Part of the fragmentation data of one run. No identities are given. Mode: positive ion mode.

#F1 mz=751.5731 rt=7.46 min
115.1100/25; 116.1149/22; 117.0911/72; 118.0927/25; 131.0659/26
166.1343/23; 173.1531/100; 174.1407/29; 185.1351/25; 231.2216/23
233.1714/23; 235.1923/22; 241.1870/27; 242.8817/24; 243.1726/27
251.1640/31; 269.7183/28; 270.9454/24; 278.7259/23; 290.1036/22
304.9772/25; 311.2943/40; 367.3053/23; 383.8311/23; 387.2643/22
394.3395/27; 473.3539/23; 487.3343/27; 488.3046/28; 713.9642/26
727.3854/23; 743.5561/26; 744.0407/25; 745.0629/23; 749.4780/34
751.5745/38

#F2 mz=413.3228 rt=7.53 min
107.0793/3; 176.0635/2; 209.0319/3; 214.1470/3; 218.9208/2
225.1291/3; 229.1345/2; 253.1589/2; 261.2146/3; 270.2487/3
285.0302/3; 290.8861/3; 315.2935/3; 321.3191/3; 326.3127/3
344.9276/2; 353.1723/2; 362.1346/2; 362.3086/2; 370.1375/2
376.0043/2; 396.3710/2; 407.7988/2; 410.1787/2; 410.8928/2
411.1012/2; 411.2020/2; 411.3091/3; 413.3235/100

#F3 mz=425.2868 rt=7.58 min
84.9221/1; 107.9636/2; 121.1036/2; 123.1245/1; 153.0679/1
165.9242/1; 171.1395/2; 178.0181/2; 188.1086/2; 203.0513/2
207.9383/1; 225.1231/1; 225.1797/2; 241.0479/2; 281.1671/2
284.2588/1; 294.6786/1; 323.2425/2; 324.3224/2; 325.2757/1
333.8935/1; 334.6931/1; 338.1204/1; 360.6834/2; 365.1406/1
367.2975/1; 368.4261/1; 369.3040/2; 370.0342/2; 372.9077/1
391.8603/1; 404.2059/2; 417.2463/1; 419.6699/1; 423.3497/3
425.2879/100

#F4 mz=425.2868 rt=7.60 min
80.9469/4; 127.1157/7; 138.9107/2; 147.1185/2; 183.8955/2
198.8609/4; 202.0101/4; 203.1249/3; 207.1192/3; 233.0265/5
233.1813/2; 279.1606/4; 279.2171/3; 296.1854/2; 296.8597/4
324.3302/7; 325.2685/3; 325.3222/2; 355.8333/3; 369.2943/3
378.3398/2; 397.8881/2; 402.0385/3; 409.2652/4; 419.3156/5
421.1004/2; 422.0228/5; 422.8236/2; 423.2611/2; 423.3648/4
425.2870/100

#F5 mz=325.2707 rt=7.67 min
80.9506/12; 82.9444/11; 109.1006/16; 115.0707/5; 125.1289/9
135.1180/7; 181.9464/10; 190.9135/7; 215.1489/15; 267.0785/11
279.2272/11; 285.2786/8; 305.2757/10; 310.3082/12; 311.3000/9
322.1534/4; 323.1068/10; 325.2700/100

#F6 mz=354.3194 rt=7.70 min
77.0060/31; 90.0422/26; 104.0546/30; 107.0568/30; 111.1156/26
117.0022/22; 117.0711/30; 118.1576/19; 121.0993/21; 132.0852/17
139.0796/31; 147.0825/28; 161.0974/18; 176.0610/33; 198.0938/28
214.1559/23; 216.9167/24; 216.9518/23; 233.0268/24; 307.7608/30
313.2873/23; 313.3236/8; 314.2885/25; 319.6893/20; 331.3024/100
331.3813/30; 332.3077/21; 335.2974/24; 354.3175/38

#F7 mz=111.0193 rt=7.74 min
109.5164/100

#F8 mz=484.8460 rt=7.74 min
76.0739/40; 85.0744/47; 99.0795/42; 100.0804/44; 101.0972/44
115.0772/38; 158.1240/39; 159.1054/29; 176.0426/31; 177.1151/42
179.1314/54; 190.0194/42; 206.1411/100; 215.1662/32; 233.0360/46
233.1741/31; 234.1796/37; 235.1576/42; 273.1686/35; 274.1914/49
283.2580/31; 292.0200/35; 293.2169/43; 317.0188/43; 378.0042/29
424.1743/29; 426.1705/33; 429.2712/29; 430.2924/43; 438.2917/33
447.2935/33; 451.5244/31; 462.9116/42; 466.3867/29; 467.3660/34
482.3755/29

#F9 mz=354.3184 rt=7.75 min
113.0814/19; 131.0842/19; 141.1149/18; 147.0802/21; 158.9299/15
158.9700/25; 169.0398/21; 175.1470/23; 205.2044/12; 213.1536/27
226.1177/27; 232.1296/21; 237.1752/8; 264.2308/28; 295.2731/19
307.2451/5; 309.1715/18; 310.8095/10; 313.0741/26; 313.2931/35
320.7959/15; 321.3123/22; 330.8751/23; 331.3026/100; 332.3055/80
332.3629/23; 334.0103/13; 336.3139/32; 339.2513/15; 349.3169/27

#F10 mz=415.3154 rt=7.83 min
80.9488/19; 101.0960/27; 115.0750/43; 115.1115/78; 117.0915/95
118.0949/28; 133.9721/34; 137.1034/30; 150.9578/21; 157.1230/26
159.1382/26; 166.1369/40; 167.1402/27; 168.0332/30; 173.1570/95
174.1538/25; 175.1318/100; 175.1509/26; 176.1374/28; 177.1387/27
185.9935/25; 203.1647/20; 208.8912/23; 229.2881/29; 233.1743/84
241.8851/28; 251.1892/25; 291.2050/27; 307.1647/25; 310.2312/22
364.3245/19; 368.2698/22; 381.3194/21; 385.1369/23; 392.2190/22
413.3292/25

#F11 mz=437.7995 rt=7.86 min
87.0457/12; 111.0884/13; 115.1105/33; 116.1116/17; 118.0993/12
127.1136/10; 174.0175/11; 185.1335/13; 209.1930/12; 232.1930/9
238.1373/9; 247.1821/10; 269.1651/9; 274.1616/10; 353.3033/11
371.7343/10; 373.2113/10; 375.3226/12; 389.2403/12; 392.1794/10
419.1003/9; 428.3052/11; 437.7993/100

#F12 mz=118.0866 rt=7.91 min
91.0504/17; 94.4349/6; 118.0873/100

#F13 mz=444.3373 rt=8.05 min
87.0440/12; 90.9747/10; 99.0798/9; 101.0985/16; 107.0981/8
108.0909/9; 114.9665/10; 115.0744/9; 115.1119/40; 116.1136/17
117.0605/10; 117.0908/100; 118.0943/18; 120.9858/10; 137.1059/10
157.1283/9; 159.1407/10; 166.1321/12; 173.1552/41; 175.1330/67
176.1351/22; 181.0818/9; 184.8840/10; 195.1423/10; 231.1919/13
233.1746/53; 251.1866/11; 262.9047/12; 291.2213/10; 349.2592/14
355.2496/8; 367.2725/12; 368.2782/10; 407.3124/10; 426.3008/10
441.3481/8

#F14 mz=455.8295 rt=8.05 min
81.0308/38; 99.0820/7; 101.0965/18; 102.1020/7; 108.0899/7
115.0781/8; 115.1121/97; 116.1146/11; 117.0908/56; 131.1049/7
173.1169/10; 173.1528/100; 174.1566/16; 175.1331/33; 176.1351/14
185.1342/42; 203.1750/6; 214.0748/6; 214.1563/23; 215.1640/9
231.1962/71; 232.2043/11; 233.1724/25; 243.1765/7; 249.2065/11
269.7170/6; 291.2144/8; 311.2231/7; 349.2492/10; 370.2687/7
371.2322/7; 371.2640/9; 387.2702/8; 445.3152/8; 453.8003/7

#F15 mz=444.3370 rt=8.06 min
99.0790/15; 108.0850/8; 115.0733/11; 115.1105/52; 116.1132/7
116.1217/5; 116.1269/6; 117.0910/100; 135.1029/9; 137.1058/9
145.1221/10; 159.1402/6; 160.1352/6; 164.0784/6; 166.1295/7
173.1246/6; 173.1543/19; 174.1594/8; 175.1324/65; 176.1347/8
177.1416/5; 203.0517/5; 204.1522/6; 216.9287/5; 231.1951/6
233.1728/42; 234.1784/16; 268.0707/6; 291.2155/15; 292.2444/5
300.6985/6; 309.2234/7; 329.6795/7; 350.9091/5; 407.2979/7
425.3028/8

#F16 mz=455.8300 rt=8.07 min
75.0441/7; 81.0308/43; 101.0960/17; 107.8544/6; 115.0767/14
115.1120/70; 116.1149/17; 117.0907/50; 118.0937/10; 145.1268/6
159.1414/6; 173.1536/100; 174.1596/7; 175.1356/28; 185.1323/34
214.1518/33; 231.1945/28; 232.2022/15; 233.1752/18; 234.1785/25
272.1949/8; 272.7063/7; 273.1721/7; 289.2345/7; 291.2147/9
311.2154/7; 347.2853/12; 371.2375/7; 387.2700/9; 388.2755/7
405.3145/8; 407.3033/7; 429.2832/9

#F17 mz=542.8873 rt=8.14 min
81.0301/21; 99.0813/100; 101.0976/20; 117.0893/57; 118.0929/19
139.0704/25; 157.1223/94; 157.1482/25; 158.1316/31; 175.1334/30
206.1408/69; 215.1646/19; 217.2011/22; 226.9466/21; 233.1746/21
234.1817/26; 235.1605/42; 262.2025/27; 264.1772/42; 273.2017/28
290.7223/21; 293.1934/20; 302.2033/22; 305.2520/20; 323.2289/21
349.2614/37; 386.8052/24; 388.2453/22; 389.2879/29; 472.8142/19
503.3683/21; 524.3421/24; 531.8849/20; 534.8836/25; 540.4136/27
542.8849/23

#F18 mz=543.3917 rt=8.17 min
81.0313/24; 99.0805/42; 101.0973/20; 115.0789/17; 117.0917/19
157.1206/100; 159.9719/17; 175.1353/36; 177.1154/19; 177.1445/18
188.9279/22; 195.9736/17; 203.1312/19; 206.1378/19; 215.1650/19
216.1625/25; 219.0656/17; 233.1820/17; 235.1583/40; 264.1751/17
271.1916/19; 273.2128/22; 307.9115/18; 322.2151/18; 483.3941/17
533.4185/21; 534.8749/19; 535.3854/17; 543.3908/40

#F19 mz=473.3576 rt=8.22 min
97.0276/7; 99.0792/19; 101.0952/7; 105.0344/8; 108.0877/7
114.8684/8; 115.0772/12; 115.1119/34; 116.1181/8; 117.0910/100
118.0964/15; 135.0997/7; 145.1220/7; 159.1345/14; 173.1565/32
175.1328/90; 176.1393/7; 193.1451/8; 205.1133/7; 232.1871/8
233.1739/34; 234.1818/8; 235.1224/8; 243.2074/10; 251.1817/9
280.9709/8; 289.9651/7; 291.0595/8; 291.2178/19; 292.2103/13
294.8054/8; 329.2500/8; 350.2599/8; 419.2285/7; 425.3106/8
465.3488/7

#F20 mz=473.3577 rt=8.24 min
99.0807/7; 115.0755/8; 115.1118/27; 117.0910/100; 118.0930/7
173.1528/17; 175.1324/33; 176.1385/7; 233.1763/33; 251.1786/5
291.2143/5; 292.2243/4; 349.2629/5

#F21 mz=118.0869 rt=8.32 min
82.9608/28; 107.1165/22; 118.0863/100

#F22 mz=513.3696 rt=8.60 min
80.9452/25; 81.0305/36; 115.1116/76; 116.0730/26; 117.0924/54
123.0849/20; 124.0815/18; 144.0295/20; 173.1531/100; 175.1322/19
175.1547/25; 185.8904/20; 200.8564/18; 203.1647/24; 214.1529/30
214.1762/18; 232.1960/18; 236.9485/25; 243.1803/25; 247.1969/20
250.1946/20; 255.1809/24; 258.2481/22; 284.8122/17; 289.2476/20
293.2405/21; 344.8576/20; 351.1282/23; 371.2552/25; 375.0375/21
424.3376/21; 475.4407/18; 479.3715/20; 489.8067/18; 510.3984/17
511.3830/20

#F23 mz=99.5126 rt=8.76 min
99.0727/69; 99.5164/100

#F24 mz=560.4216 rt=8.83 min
99.0811/8; 101.0944/8; 115.0752/12; 115.1122/76; 116.1183/5
117.0909/100; 118.0961/15; 119.0952/6; 135.1067/4; 157.1204/6
159.1373/5; 173.1535/55; 174.1534/13; 175.1329/64; 176.1366/9
193.1416/5; 203.1650/5; 231.1975/7; 232.1990/4; 233.1742/34
234.1797/7; 291.2154/11; 333.1862/4; 349.2603/6; 407.2994/8
465.3488/5; 558.4343/5

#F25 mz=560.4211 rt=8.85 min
97.0628/6; 99.0822/9; 101.0967/6; 115.0758/18; 115.1118/72
116.1153/9; 117.0912/83; 117.1189/6; 118.0939/11; 135.0991/4
157.1217/5; 173.1163/5; 173.1536/100; 174.1456/11; 175.1330/75
176.1361/5; 217.1769/6; 231.1494/4; 231.1929/11; 232.1968/5
233.1752/32; 234.1792/7; 289.2424/5; 291.2162/14; 349.2545/11
407.2920/5; 425.3108/5; 465.3357/4; 466.3593/4; 557.4478/5

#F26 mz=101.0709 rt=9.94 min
83.4940/13; 101.0708/100

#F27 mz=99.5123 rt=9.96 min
88.0036/100; 89.0004/96; 91.0050/51; 97.0116/61; 98.0032/44

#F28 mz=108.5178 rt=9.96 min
87.0031/30; 91.1112/20; 98.0141/100; 98.9501/18; 99.1275/15

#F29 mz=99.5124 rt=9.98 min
78.0036/9; 79.0152/13; 87.0039/88; 87.8879/10; 88.0040/44
88.0221/11; 89.0002/14; 90.0045/12; 96.0110/14; 97.0085/100
98.0113/11

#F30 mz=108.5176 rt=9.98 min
77.9948/32; 87.0027/100; 92.1196/20; 98.0425/16; 99.1142/10
99.9491/13; 99.9869/10

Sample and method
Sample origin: Homo sapiens
Mass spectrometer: maXis
Study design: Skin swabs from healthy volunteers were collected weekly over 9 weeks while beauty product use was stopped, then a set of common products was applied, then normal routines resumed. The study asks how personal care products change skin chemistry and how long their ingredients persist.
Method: C18 positive ESI, maXis Q-TOF
Time: week 4
Clinical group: healthy
Material: skin swab, Armpit
Treatment: common beauty products applied
Study: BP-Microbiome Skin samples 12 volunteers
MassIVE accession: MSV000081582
